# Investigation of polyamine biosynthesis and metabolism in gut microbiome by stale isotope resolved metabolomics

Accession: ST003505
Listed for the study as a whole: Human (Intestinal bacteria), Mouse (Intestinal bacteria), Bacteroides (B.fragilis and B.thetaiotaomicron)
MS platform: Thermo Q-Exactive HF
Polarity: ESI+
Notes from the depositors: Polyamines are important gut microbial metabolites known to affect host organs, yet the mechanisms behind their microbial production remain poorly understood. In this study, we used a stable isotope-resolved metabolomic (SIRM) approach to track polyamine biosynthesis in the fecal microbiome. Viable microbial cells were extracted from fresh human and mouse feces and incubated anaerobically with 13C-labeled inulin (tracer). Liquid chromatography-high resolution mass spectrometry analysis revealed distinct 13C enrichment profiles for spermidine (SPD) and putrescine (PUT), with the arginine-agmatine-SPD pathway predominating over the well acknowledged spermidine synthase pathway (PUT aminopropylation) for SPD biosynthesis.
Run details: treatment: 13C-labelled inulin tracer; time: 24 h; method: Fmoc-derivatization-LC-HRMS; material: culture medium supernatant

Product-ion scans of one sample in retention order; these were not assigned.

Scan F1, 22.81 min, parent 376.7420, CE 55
{"msms": [[51.6098, 736], [79.6424, 829], [96.7973, 999], [180.6537, 951]]}

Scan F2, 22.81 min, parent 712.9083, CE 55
{"msms": [[100.0484, 792], [125.8989, 854], [151.9548, 901], [152.1851, 767], [243.3059, 964], [349.0788, 921], [361.1070, 869], [404.7014, 999]]}

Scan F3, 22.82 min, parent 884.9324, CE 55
{"msms": [[89.9043, 707], [167.1365, 847], [209.9988, 927], [809.3409, 999]]}

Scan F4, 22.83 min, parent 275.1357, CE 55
{"msms": [[51.8812, 869], [64.2106, 876], [65.2797, 881], [70.2249, 999], [73.7570, 911], [87.0689, 863], [112.0310, 921], [204.5283, 982], [210.7277, 965]]}

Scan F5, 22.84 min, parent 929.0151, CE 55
{"msms": [[65.4497, 698], [66.6564, 686], [71.1475, 796], [79.0732, 912], [87.4010, 944], [88.3197, 781], [277.0970, 999], [416.3940, 975]]}

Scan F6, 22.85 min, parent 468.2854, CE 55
{"msms": [[61.0300, 731], [62.5229, 664], [62.7661, 774], [74.0576, 679], [79.5090, 734], [98.1755, 818], [108.2371, 999], [125.4385, 736], [127.3044, 737], [131.2852, 888], [444.3525, 953]]}

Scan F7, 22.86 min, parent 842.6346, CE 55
{"msms": [[65.0856, 677], [92.0535, 999], [254.1055, 752], [588.7690, 853]]}

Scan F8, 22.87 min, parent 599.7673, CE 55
{"msms": [[65.0095, 645], [302.6722, 784], [413.9893, 877], [572.4716, 999]]}

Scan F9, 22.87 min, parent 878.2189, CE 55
{"msms": [[61.8448, 879], [74.4979, 848], [114.6229, 857], [136.0971, 942], [167.1914, 877], [174.5269, 996], [195.7092, 999], [245.0616, 988]]}

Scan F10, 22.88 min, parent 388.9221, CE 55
{"msms": [[89.9188, 878], [111.8616, 904], [194.0606, 960], [229.0221, 999], [288.2997, 903], [334.6826, 888], [365.7798, 986]]}

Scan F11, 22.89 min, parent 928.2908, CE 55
{"msms": [[90.8939, 736], [97.1041, 667], [157.1839, 773], [583.7110, 970], [674.9822, 999]]}

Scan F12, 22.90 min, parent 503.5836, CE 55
{"msms": [[67.0177, 969], [71.0934, 770], [73.1016, 768], [88.1061, 820], [128.8298, 969], [145.1663, 999], [152.9500, 884], [246.7804, 926], [251.2021, 960], [341.0505, 952]]}

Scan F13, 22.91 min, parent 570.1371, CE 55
{"msms": [[54.0292, 699], [56.9615, 773], [181.1383, 906], [389.3705, 999]]}

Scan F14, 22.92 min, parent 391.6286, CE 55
{"msms": [[50.9687, 777], [66.5281, 821], [74.0966, 805], [75.6658, 854], [81.4630, 839], [126.1767, 914], [164.9115, 999]]}

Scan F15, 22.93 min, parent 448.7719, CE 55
{"msms": [[51.1669, 763], [69.3211, 809], [75.4409, 902], [75.9685, 803], [78.3870, 999], [78.6347, 826], [83.2587, 699], [150.2260, 879], [195.4735, 870], [235.3215, 828], [393.5486, 893]]}

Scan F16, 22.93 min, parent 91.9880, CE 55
{"msms": [[64.4078, 999], [79.6915, 845]]}

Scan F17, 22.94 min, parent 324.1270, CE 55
{"msms": [[55.5309, 965], [83.0290, 993], [84.1760, 947], [87.3855, 999], [195.5288, 975]]}

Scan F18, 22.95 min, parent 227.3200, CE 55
{"msms": [[51.7215, 755], [53.6982, 713], [57.6166, 741], [59.5714, 832], [67.5006, 999], [71.5580, 926], [82.5703, 839], [110.1496, 928], [117.4624, 904], [164.9870, 981]]}

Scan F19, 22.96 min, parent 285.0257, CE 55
{"msms": [[81.0335, 830], [83.9869, 839], [125.0210, 999], [262.2578, 920], [280.3298, 891]]}

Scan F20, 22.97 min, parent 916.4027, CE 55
{"msms": [[85.0753, 836], [105.1121, 866], [162.8944, 847], [391.2661, 999]]}

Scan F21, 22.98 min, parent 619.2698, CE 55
{"msms": [[54.4404, 743], [62.2363, 760], [63.4147, 788], [71.3037, 720], [80.5905, 967], [139.4656, 924], [150.3956, 999], [204.1374, 751]]}

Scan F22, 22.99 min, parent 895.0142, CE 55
{"msms": [[73.9884, 751], [77.0949, 689], [180.0335, 856], [276.1221, 749], [282.2958, 964], [475.0341, 768], [600.2619, 831], [701.1824, 999], [731.3370, 989], [753.7489, 874]]}

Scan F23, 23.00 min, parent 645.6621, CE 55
{"msms": [[51.0793, 656], [71.9993, 655], [112.0949, 674], [123.0738, 717], [155.9538, 689], [360.4378, 892], [411.4426, 803], [528.6445, 999]]}

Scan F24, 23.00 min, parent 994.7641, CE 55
{"msms": [[130.1487, 865], [182.8669, 788], [187.1606, 843], [215.0367, 808], [470.9655, 794], [681.9418, 999], [732.6712, 975]]}

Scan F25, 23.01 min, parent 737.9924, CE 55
{"msms": [[60.9215, 871], [74.0220, 728], [121.8980, 967], [380.0233, 896], [419.2552, 846], [423.0802, 952], [486.4022, 930], [668.1113, 999], [716.7344, 936]]}

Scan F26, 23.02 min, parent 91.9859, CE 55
{"msms": [[52.2017, 886], [52.5433, 759], [72.6795, 897], [74.4801, 999], [80.0716, 852], [82.5307, 861]]}

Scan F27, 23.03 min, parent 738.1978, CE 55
{"msms": [[54.3121, 664], [55.0205, 647], [60.8967, 708], [64.2232, 783], [75.4089, 777], [79.2159, 845], [83.5787, 863], [110.1955, 977], [122.6560, 987], [170.0884, 999], [191.3959, 837]]}

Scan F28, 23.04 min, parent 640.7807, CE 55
{"msms": [[77.0875, 864], [276.2389, 871], [341.7866, 978], [445.5207, 990], [481.2517, 999]]}

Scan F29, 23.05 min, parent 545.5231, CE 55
{"msms": [[286.1390, 923], [412.1803, 934], [448.8764, 900], [482.3783, 999]]}

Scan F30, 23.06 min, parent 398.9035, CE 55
{"msms": [[65.5459, 964], [77.2376, 848], [82.7392, 888], [92.2588, 996], [113.2434, 979], [259.4840, 999], [270.3224, 963]]}

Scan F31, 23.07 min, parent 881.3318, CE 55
{"msms": [[62.0097, 719], [96.0312, 841], [307.2830, 881], [411.9084, 837], [416.8873, 851], [449.0135, 848], [488.2058, 929], [514.6628, 984], [675.7590, 999]]}

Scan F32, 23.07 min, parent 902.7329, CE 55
{"msms": [[125.0896, 871], [151.0833, 942], [257.9292, 845], [409.2503, 999]]}

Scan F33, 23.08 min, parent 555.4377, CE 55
{"msms": [[67.8848, 797], [209.9871, 999], [232.2944, 889], [376.8936, 929]]}

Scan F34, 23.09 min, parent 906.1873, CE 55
{"msms": [[71.8199, 874], [91.3031, 995], [104.6897, 839], [104.9034, 871], [122.1992, 905], [355.6118, 999]]}

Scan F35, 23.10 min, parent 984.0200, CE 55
{"msms": [[90.9588, 821], [148.1633, 878], [162.9247, 999], [224.8984, 947], [507.1725, 970]]}

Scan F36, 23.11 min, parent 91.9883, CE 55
{"msms": [[51.0165, 780], [51.0770, 866], [55.0402, 828], [56.8909, 842], [58.8878, 999], [59.0856, 988], [59.9418, 822], [62.9177, 780], [63.0432, 879], [67.0008, 950], [68.0352, 834], [74.0877, 972], [75.9471, 988], [76.9120, 936], [77.0388, 767], [81.0115, 764], [88.0659, 821]]}

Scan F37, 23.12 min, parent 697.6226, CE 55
{"msms": [[62.0525, 917], [75.0781, 718], [186.1514, 888], [500.9639, 865], [681.9960, 999]]}

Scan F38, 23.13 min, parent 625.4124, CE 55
{"msms": [[52.9146, 907], [78.0095, 809], [95.0401, 932], [105.8478, 999], [144.1782, 917], [233.7553, 966], [251.2227, 988]]}

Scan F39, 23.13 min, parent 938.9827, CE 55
{"msms": [[70.9925, 932], [399.8731, 944], [417.1218, 850], [573.3853, 985], [789.6921, 999]]}

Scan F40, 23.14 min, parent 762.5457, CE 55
{"msms": [[72.9257, 765], [81.9281, 780], [389.7821, 999], [537.5200, 908], [616.7302, 861], [637.7640, 902]]}

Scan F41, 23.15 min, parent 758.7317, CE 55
{"msms": [[115.1240, 639], [180.1446, 852], [627.4705, 745], [642.7948, 867], [684.2310, 999]]}

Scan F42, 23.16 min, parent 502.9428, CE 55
{"msms": [[64.3211, 728], [67.7200, 837], [74.2714, 794], [118.3148, 927], [248.7340, 883], [306.7675, 999], [347.9465, 964]]}

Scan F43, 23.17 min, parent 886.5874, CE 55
{"msms": [[89.0211, 756], [117.0947, 724], [328.9983, 943], [694.3440, 839], [704.4684, 999]]}

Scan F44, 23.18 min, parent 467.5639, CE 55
{"msms": [[70.0697, 809], [87.8954, 768], [199.2320, 882], [423.4788, 999], [444.1184, 947]]}

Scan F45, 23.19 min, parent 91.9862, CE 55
{"msms": [[63.7041, 999], [65.5422, 893], [71.2769, 979]]}

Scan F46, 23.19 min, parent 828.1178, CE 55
{"msms": [[60.0911, 748], [80.0103, 850], [108.0448, 947], [135.1576, 973], [231.2739, 999], [257.9644, 900], [649.7847, 936]]}

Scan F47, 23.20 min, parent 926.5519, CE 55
{"msms": [[67.0251, 799], [92.9938, 942], [168.9435, 840], [604.3819, 999]]}

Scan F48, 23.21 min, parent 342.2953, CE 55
{"msms": [[64.9806, 833], [87.9455, 818], [94.8889, 778], [125.0063, 833], [132.8554, 999], [164.9623, 934], [313.3073, 969]]}

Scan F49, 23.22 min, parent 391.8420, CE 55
{"msms": [[50.0247, 838], [51.9489, 804], [53.9547, 742], [61.0412, 773], [140.1387, 873], [291.7223, 999]]}

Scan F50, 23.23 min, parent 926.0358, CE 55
{"msms": [[163.2014, 999], [406.4010, 871], [663.2198, 931], [799.1753, 964]]}

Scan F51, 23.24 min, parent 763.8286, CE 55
{"msms": [[54.4030, 764], [74.4649, 752], [176.7014, 818], [217.0502, 950], [459.0428, 999], [657.5363, 889]]}

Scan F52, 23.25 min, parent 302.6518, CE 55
{"msms": [[50.5745, 819], [60.2410, 919], [61.6110, 754], [66.3849, 883], [74.2806, 776], [79.1711, 862], [111.9831, 934], [132.5509, 967], [147.5975, 921], [160.6172, 999], [199.9595, 939]]}

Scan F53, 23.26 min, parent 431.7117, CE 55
{"msms": [[88.2959, 714], [104.3674, 872], [211.1178, 999]]}

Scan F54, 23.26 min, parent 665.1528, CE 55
{"msms": [[132.0130, 916], [164.0756, 839], [165.0498, 999], [194.7973, 976]]}

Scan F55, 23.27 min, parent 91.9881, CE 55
{"msms": [[64.8261, 879], [71.4747, 999]]}

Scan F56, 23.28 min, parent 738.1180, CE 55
{"msms": [[92.1007, 913], [156.8932, 971], [400.0311, 999], [597.3729, 997]]}

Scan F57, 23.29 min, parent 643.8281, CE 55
{"msms": [[67.1037, 742], [75.5491, 851], [76.6379, 852], [121.5661, 876], [121.6959, 842], [139.3396, 999], [228.9949, 879]]}

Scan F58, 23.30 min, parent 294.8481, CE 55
{"msms": [[74.3344, 909], [139.6312, 824], [235.2462, 999]]}

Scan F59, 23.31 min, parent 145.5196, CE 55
{"msms": [[53.8880, 918], [55.5491, 795], [56.2739, 764], [109.7962, 999], [126.3839, 879], [137.0690, 900]]}

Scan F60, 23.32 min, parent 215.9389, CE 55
{"msms": [[53.1447, 864], [88.4885, 951], [154.4355, 874], [155.1592, 999]]}

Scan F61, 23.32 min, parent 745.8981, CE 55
{"msms": [[150.8733, 950], [195.0748, 752], [332.6942, 910], [434.2924, 917], [464.9066, 999], [511.6217, 883], [525.8364, 824], [580.1628, 928], [587.2771, 887]]}

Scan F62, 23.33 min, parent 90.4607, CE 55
{"msms": [[53.5286, 872], [54.6794, 999], [65.4946, 897], [66.5003, 813], [70.2232, 844], [78.8242, 921]]}

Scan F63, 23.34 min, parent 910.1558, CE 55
{"msms": [[135.8244, 901], [156.8873, 770], [163.0497, 999], [166.9634, 845], [216.1565, 796], [307.7667, 944], [335.0791, 811], [754.1849, 990], [857.8011, 852]]}

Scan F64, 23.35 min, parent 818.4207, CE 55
{"msms": [[58.0429, 658], [91.9836, 763], [125.0808, 782], [144.8782, 855], [168.1346, 793], [342.2760, 906], [543.6273, 999]]}

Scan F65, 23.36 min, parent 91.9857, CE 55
{"msms": [[63.5915, 664], [66.2275, 932], [67.9026, 753], [68.5465, 878], [72.1065, 764], [78.3115, 951], [82.5914, 941], [83.3001, 999]]}

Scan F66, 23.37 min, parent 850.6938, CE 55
{"msms": [[62.3461, 937], [67.5101, 999], [88.7376, 868], [89.2898, 943]]}

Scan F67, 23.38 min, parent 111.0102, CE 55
{"msms": [[61.8994, 814], [63.8480, 791], [98.1221, 779], [101.0774, 999]]}

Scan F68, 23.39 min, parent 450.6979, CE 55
{"msms": [[51.7570, 792], [66.5577, 837], [71.1423, 776], [134.5961, 959], [392.9331, 999]]}

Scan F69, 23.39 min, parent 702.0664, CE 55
{"msms": [[72.8771, 783], [109.0552, 769], [192.0385, 823], [204.1407, 761], [582.1131, 999]]}

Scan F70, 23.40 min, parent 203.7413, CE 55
{"msms": [[51.3411, 711], [53.4830, 939], [61.6268, 936], [73.3358, 865], [78.1194, 778], [78.5603, 999], [110.8429, 902], [113.8353, 908], [124.6519, 895], [154.3119, 904], [155.1041, 979]]}

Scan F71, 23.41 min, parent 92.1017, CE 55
{"msms": [[50.2232, 850], [64.5941, 999], [89.7582, 897]]}

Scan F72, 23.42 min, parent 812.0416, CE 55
{"msms": [[57.2833, 533], [79.6297, 655], [99.3616, 613], [106.3258, 639], [213.7528, 999], [295.3092, 831], [307.4033, 834]]}

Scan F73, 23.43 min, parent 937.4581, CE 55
{"msms": [[73.1901, 675], [89.3731, 832], [92.5122, 689], [95.0287, 704], [542.2728, 999], [580.0830, 768]]}

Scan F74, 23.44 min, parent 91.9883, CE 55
{"msms": [[55.4343, 999], [62.2588, 981]]}
